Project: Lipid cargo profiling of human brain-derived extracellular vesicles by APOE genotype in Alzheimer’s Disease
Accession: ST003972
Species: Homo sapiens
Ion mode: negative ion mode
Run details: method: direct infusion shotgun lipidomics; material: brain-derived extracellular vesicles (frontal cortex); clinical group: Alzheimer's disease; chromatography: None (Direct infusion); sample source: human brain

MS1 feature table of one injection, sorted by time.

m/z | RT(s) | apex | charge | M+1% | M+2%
656.513 | 199 | 3.9e4 | - | - | -
916.523 | 199 | 3.3e4 | - | - | -
710.473 | 200 | 4.0e4 | - | - | -
745.560 | 201 | 5.9e4 | - | - | -
780.571 | 201 | 5.7e4 | - | - | -
650.369 | 201 | 4.8e4 | - | - | -
723.520 | 201 | 4.5e4 | - | - | -
850.648 | 201 | 4.4e4 | - | - | -
811.571 | 201 | 4.3e4 | - | - | -
634.338 | 201 | 4.3e4 | - | - | -
820.935 | 201 | 4.2e4 | - | - | -
784.511 | 201 | 4.2e4 | - | - | -
725.479 | 201 | 4.0e4 | - | - | -
594.343 | 201 | 3.9e4 | - | - | -
838.597 | 201 | 3.9e4 | - | - | -
803.526 | 201 | 3.8e4 | - | - | -
971.947 | 201 | 3.5e4 | - | - | -
861.664 | 201 | 3.3e4 | - | - | -
769.505 | 201 | 3.2e4 | - | - | -
708.946 | 201 | 3.8e4 | - | - | -
835.629 | 202 | 5.0e4 | - | - | -
934.668 | 202 | 4.6e4 | - | - | -
826.491 | 202 | 4.3e4 | - | - | -
954.930 | 202 | 3.9e4 | - | - | -
850.668 | 202 | 3.9e4 | - | - | -
746.516 | 202 | 3.8e4 | - | - | -
886.944 | 202 | 3.5e4 | - | - | -
694.476 | 202 | 3.3e4 | - | - | -
859.531 | 203 | 4.8e4 | - | - | -
756.520 | 203 | 4.4e4 | - | - | -
564.586 | 203 | 4.1e4 | - | - | -
609.360 | 203 | 4.1e4 | - | - | -
594.380 | 203 | 3.6e4 | - | - | -
745.505 | 203 | 3.4e4 | - | - | -
674.369 | 203 | 3.3e4 | - | - | -
710.954 | 203 | 3.3e4 | - | - | -
710.473 | 203 | 4.2e4 | - | - | -
654.307 | 203 | 3.9e4 | - | - | -
793.561 | 203 | 3.4e4 | - | - | -
795.599 | 203 | 3.3e4 | - | - | -
842.630 | 203 | 3.0e4 | - | - | -
729.566 | 203 | 2.9e4 | - | - | -
667.763 | 203 | 2.8e4 | - | - | -
722.515 | 204 | 7.7e4 | - | - | -
826.559 | 204 | 5.2e4 | - | - | -
762.508 | 204 | 4.8e4 | - | - | -
668.578 | 204 | 4.1e4 | - | - | -
765.531 | 204 | 3.5e4 | - | - | -
794.952 | 204 | 3.5e4 | - | - | -
754.578 | 204 | 2.7e4 | - | - | -
699.480 | 207 | 3.5e4 | - | - | -
633.952 | 207 | 2.6e4 | - | - | -
954.846 | 207 | 2.4e4 | - | - | -
810.566 | 208 | 7.4e4 | - | - | -
856.538 | 208 | 4.8e4 | - | - | -
859.665 | 208 | 4.4e4 | - | - | -
634.338 | 208 | 4.3e4 | - | - | -
577.457 | 208 | 4.1e4 | - | - | -
818.550 | 208 | 4.1e4 | - | - | -
875.660 | 208 | 4.0e4 | - | - | -
902.608 | 208 | 3.9e4 | - | - | -
710.624 | 208 | 3.4e4 | - | - | -
818.585 | 208 | 3.4e4 | - | - | -
780.954 | 208 | 3.3e4 | - | - | -
902.550 | 208 | 3.3e4 | - | - | -
827.522 | 208 | 3.3e4 | - | - | -
971.946 | 208 | 3.2e4 | - | - | -
742.498 | 208 | 3.1e4 | - | - | -
870.551 | 208 | 3.0e4 | - | - | -
954.930 | 208 | 2.7e4 | - | - | -
608.367 | 208 | 2.7e4 | - | - | -
700.941 | 208 | 4.8e4 | - | - | -
854.522 | 208 | 4.0e4 | - | - | -
796.563 | 209 | 7.4e4 | - | - | -
591.953 | 209 | 3.5e4 | - | - | -
625.956 | 209 | 2.6e4 | - | - | -
810.568 | 209 | 7.6e4 | - | - | -
875.931 | 209 | 7.1e4 | - | - | -
724.950 | 209 | 6.2e4 | - | - | -
805.524 | 209 | 5.0e4 | - | - | -
900.626 | 209 | 4.9e4 | - | - | -
918.546 | 209 | 4.8e4 | - | - | -
750.938 | 209 | 4.4e4 | - | - | -
584.519 | 209 | 4.3e4 | - | - | -
937.944 | 209 | 4.3e4 | - | - | -
865.505 | 209 | 4.2e4 | - | - | -
603.478 | 209 | 4.1e4 | - | - | -
795.520 | 209 | 4.0e4 | - | - | -
640.950 | 209 | 4.0e4 | - | - | -
918.666 | 209 | 3.9e4 | - | - | -
674.953 | 209 | 3.9e4 | - | - | -
838.597 | 209 | 3.9e4 | - | - | -
740.014 | 209 | 3.7e4 | - | - | -
583.289 | 209 | 3.7e4 | - | - | -
710.953 | 209 | 3.6e4 | - | - | -
851.529 | 209 | 3.3e4 | - | - | -
694.958 | 209 | 3.2e4 | - | - | -
659.522 | 209 | 3.1e4 | - | - | -
902.937 | 209 | 3.1e4 | - | - | -
678.400 | 209 | 3.0e4 | - | - | -
698.975 | 209 | 2.9e4 | - | - | -
710.473 | 214 | 3.1e4 | - | - | -
920.948 | 214 | 2.7e4 | - | - | -
696.375 | 214 | 3.7e4 | - | - | -
867.934 | 214 | 2.9e4 | - | - | -
602.521 | 215 | 7.5e4 | - | - | -
840.534 | 215 | 7.1e4 | - | - | -
567.437 | 215 | 6.9e4 | - | - | -
630.208 | 215 | 5.6e4 | - | - | -
641.949 | 215 | 4.9e4 | - | - | -
752.502 | 215 | 4.7e4 | - | - | -
794.570 | 215 | 4.0e4 | - | - | -
653.493 | 215 | 4.0e4 | - | - | -
760.553 | 215 | 3.8e4 | - | - | -
778.519 | 215 | 3.7e4 | - | - | -
674.369 | 215 | 3.5e4 | - | - | -
954.930 | 215 | 3.3e4 | - | - | -
750.504 | 215 | 3.3e4 | - | - | -
804.541 | 215 | 3.3e4 | - | - | -
694.476 | 215 | 3.1e4 | - | - | -
820.952 | 215 | 3.1e4 | - | - | -
634.338 | 215 | 3.1e4 | - | - | -
870.517 | 215 | 2.6e4 | - | - | -
715.005 | 215 | 2.6e4 | - | - | -
899.532 | 215 | 2.6e4 | - | - | -
859.936 | 215 | 3.8e4 | - | - | -
891.930 | 215 | 3.4e4 | - | - | -
772.516 | 215 | 3.3e4 | - | - | -
826.437 | 215 | 2.6e4 | - | - | -
854.937 | 217 | 4.5e4 | - | - | -
818.550 | 217 | 3.1e4 | - | - | -
660.956 | 217 | 2.6e4 | - | - | -
739.510 | 218 | 5.7e4 | - | - | -
826.561 | 218 | 5.0e4 | - | - | -
577.457 | 218 | 4.2e4 | - | - | -
668.380 | 218 | 4.1e4 | - | - | -
807.504 | 218 | 4.0e4 | - | - | -
794.952 | 218 | 3.1e4 | - | - | -
589.499 | 218 | 3.0e4 | - | - | -
678.364 | 218 | 2.6e4 | - | - | -
694.958 | 218 | 2.4e4 | - | - | -
658.952 | 218 | 6.5e4 | - | - | -
743.545 | 218 | 5.6e4 | - | - | -
859.535 | 218 | 4.7e4 | - | - | -
780.953 | 218 | 4.6e4 | - | - | -
861.664 | 218 | 4.2e4 | - | - | -
856.933 | 218 | 4.1e4 | - | - | -
729.565 | 218 | 3.8e4 | - | - | -
990.928 | 218 | 3.6e4 | - | - | -
699.480 | 218 | 3.4e4 | - | - | -
826.491 | 218 | 3.2e4 | - | - | -
851.530 | 218 | 3.2e4 | - | - | -
769.505 | 218 | 3.1e4 | - | - | -
868.537 | 218 | 3.0e4 | - | - | -
954.846 | 218 | 2.8e4 | - | - | -
608.322 | 220 | 2.5e4 | - | - | -
710.975 | 221 | 3.8e4 | - | - | -
710.448 | 221 | 3.5e4 | 2 | 91 | -
700.941 | 221 | 2.5e4 | - | - | -
821.633 | 222 | 5.9e4 | - | - | -
818.550 | 222 | 4.5e4 | - | - | -
591.953 | 222 | 3.2e4 | - | - | -
842.629 | 223 | 3.5e4 | - | - | -
754.540 | 223 | 5.7e4 | - | - | -
827.495 | 223 | 5.1e4 | - | - | -
800.510 | 223 | 5.1e4 | - | - | -
846.661 | 223 | 4.9e4 | - | - | -
751.005 | 223 | 4.5e4 | - | - | -
812.510 | 223 | 4.5e4 | - | - | -
870.516 | 223 | 4.4e4 | - | - | -
634.338 | 223 | 4.1e4 | - | - | -
765.529 | 223 | 4.0e4 | - | - | -
652.394 | 223 | 3.8e4 | - | - | -
741.506 | 223 | 3.7e4 | - | - | -
874.610 | 223 | 3.6e4 | - | - | -
854.522 | 223 | 3.4e4 | - | - | -
795.599 | 223 | 3.3e4 | - | - | -
793.560 | 223 | 3.2e4 | - | - | -
761.555 | 223 | 2.9e4 | - | - | -
846.641 | 224 | 7.2e4 | - | - | -
714.501 | 224 | 6.1e4 | 2 | 72 | -
902.937 | 224 | 4.9e4 | - | - | -
850.647 | 224 | 4.7e4 | - | - | -
867.523 | 224 | 4.4e4 | - | - | -
820.935 | 224 | 3.8e4 | - | - | -
910.942 | 224 | 3.5e4 | - | - | -
943.807 | 224 | 3.3e4 | - | - | -
758.491 | 224 | 2.8e4 | - | - | -
654.364 | 225 | 3.7e4 | - | - | -
827.566 | 225 | 3.4e4 | - | - | -
565.334 | 225 | 5.1e4 | - | - | -
791.941 | 225 | 4.6e4 | - | - | -
674.369 | 225 | 4.0e4 | - | - | -
794.952 | 225 | 3.7e4 | - | - | -
784.941 | 225 | 3.5e4 | - | - | -
660.555 | 225 | 3.4e4 | - | - | -
656.512 | 225 | 3.3e4 | - | - | -
894.627 | 226 | 4.2e4 | - | - | -
800.936 | 226 | 5.8e4 | - | - | -
585.436 | 226 | 5.3e4 | - | - | -
742.334 | 226 | 4.8e4 | - | - | -
740.013 | 226 | 4.7e4 | - | - | -
918.667 | 226 | 4.6e4 | - | - | -
814.526 | 226 | 4.2e4 | - | - | -
868.537 | 226 | 4.0e4 | - | - | -
653.494 | 226 | 3.4e4 | - | - | -
825.310 | 226 | 3.1e4 | - | - | -
735.481 | 228 | 2.4e4 | - | - | -
710.975 | 229 | 7.6e4 | - | - | -
854.937 | 229 | 7.4e4 | - | - | -
811.571 | 229 | 6.4e4 | - | - | -
651.951 | 229 | 6.4e4 | - | - | -
750.938 | 229 | 6.3e4 | - | - | -
826.558 | 229 | 6.2e4 | - | - | -
875.660 | 229 | 6.2e4 | - | - | -
587.320 | 229 | 6.1e4 | - | - | -
584.519 | 229 | 5.9e4 | - | - | -
920.926 | 229 | 5.5e4 | - | - | -
752.502 | 229 | 5.4e4 | - | - | -
818.584 | 229 | 5.2e4 | - | - | -
778.519 | 229 | 5.0e4 | - | - | -
859.936 | 229 | 4.9e4 | - | - | -
602.177 | 229 | 4.7e4 | - | - | -
740.944 | 229 | 4.6e4 | - | - | -
902.937 | 229 | 4.4e4 | - | - | -
581.435 | 229 | 4.3e4 | - | - | -
746.515 | 229 | 4.3e4 | - | - | -
741.944 | 229 | 4.3e4 | - | - | -
826.490 | 229 | 4.1e4 | - | - | -
734.944 | 229 | 4.1e4 | - | - | -
914.542 | 229 | 4.1e4 | - | - | -
708.949 | 229 | 4.9e4 | - | - | -
791.942 | 230 | 2.5e4 | - | - | -
752.851 | 231 | 2.5e4 | - | - | -
788.977 | 231 | 2.4e4 | - | - | -
683.949 | 232 | 2.5e4 | - | - | -
609.455 | 232 | 2.4e4 | - | - | -
824.944 | 232 | 3.6e4 | - | - | -
710.473 | 233 | 6.3e4 | - | - | -
619.919 | 233 | 5.6e4 | - | - | -
793.440 | 233 | 5.0e4 | - | - | -
910.941 | 233 | 3.9e4 | - | - | -
643.449 | 234 | 6.9e4 | - | - | -
743.444 | 234 | 6.6e4 | - | - | -
740.014 | 234 | 4.8e4 | - | - | -
868.537 | 234 | 4.6e4 | - | - | -
902.548 | 234 | 4.6e4 | - | - | -
894.628 | 234 | 4.2e4 | - | - | -
602.177 | 234 | 4.1e4 | - | - | -
710.953 | 234 | 3.9e4 | - | - | -
660.956 | 235 | 3.8e4 | - | - | -
762.508 | 236 | 6.8e4 | - | - | -
661.549 | 236 | 5.4e4 | - | - | -
812.510 | 236 | 4.9e4 | - | - | -
870.516 | 236 | 4.7e4 | - | - | -
772.517 | 236 | 3.9e4 | - | - | -
671.468 | 236 | 3.7e4 | - | - | -
668.380 | 236 | 4.2e4 | - | - | -
594.342 | 236 | 4.2e4 | - | - | -
729.228 | 236 | 4.1e4 | - | - | -
725.478 | 236 | 4.0e4 | - | - | -
780.953 | 237 | 5.7e4 | - | - | -
822.635 | 237 | 4.2e4 | - | - | -
898.547 | 237 | 4.1e4 | - | - | -
750.938 | 238 | 5.0e4 | - | - | -
709.443 | 238 | 4.2e4 | - | - | -
956.926 | 238 | 3.4e4 | - | - | -
